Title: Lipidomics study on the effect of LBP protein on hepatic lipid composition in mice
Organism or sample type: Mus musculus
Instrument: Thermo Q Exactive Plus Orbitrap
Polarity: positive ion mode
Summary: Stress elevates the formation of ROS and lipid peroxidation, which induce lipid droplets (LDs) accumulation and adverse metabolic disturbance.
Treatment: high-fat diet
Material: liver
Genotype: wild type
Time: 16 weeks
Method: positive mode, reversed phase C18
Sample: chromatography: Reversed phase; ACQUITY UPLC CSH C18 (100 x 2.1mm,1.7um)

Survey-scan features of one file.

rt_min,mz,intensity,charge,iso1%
10.94,356.9109,1.6e5,-,-
10.94,424.8988,1.3e5,-,-
10.94,688.5932,1.2e5,-,-
10.94,430.9158,1.2e5,-,-
10.94,372.8836,1.1e5,-,-
10.94,362.9279,1.1e5,-,-
10.94,496.4234,9.4e4,-,-
10.94,440.8716,9.0e4,-,-
10.94,388.2559,8.4e4,-,-
10.94,366.2001,8.2e4,-,-
10.94,610.4597,8.2e4,-,-
10.96,705.4898,1.2e6,1,44
10.96,778.5760,5.9e5,-,-
10.96,818.6077,2.6e5,-,-
10.96,804.5554,2.5e5,-,-
10.96,712.5921,2.5e5,1,57
10.96,822.6417,2.1e5,1,56
10.96,800.5588,1.5e5,-,-
10.96,413.2683,1.5e5,-,-
10.96,826.5377,1.0e5,-,-
10.96,686.4447,8.8e4,-,-
10.96,350.8941,7.8e4,-,-
10.96,275.2787,7.3e4,-,-
10.99,754.5790,4.3e5,1,45
10.99,772.6249,3.6e5,1,57
10.99,770.6093,1.3e5,-,-
10.99,216.9238,1.0e5,-,-
10.99,436.3443,1.0e5,-,-
10.99,280.0980,9.9e4,-,-
10.99,715.5305,9.3e4,-,-
10.99,272.9456,8.6e4,-,-
11.01,816.5556,1.6e6,1,49
11.01,838.5395,7.0e5,1,50
11.01,906.5258,1.9e5,-,-
11.01,890.5902,1.1e5,-,-
11.01,236.1689,7.5e4,-,-
11.01,350.2556,7.1e4,-,-
11.03,822.6027,6.4e5,1,45
11.03,766.6165,5.0e5,1,49
11.03,452.4849,3.2e5,-,-
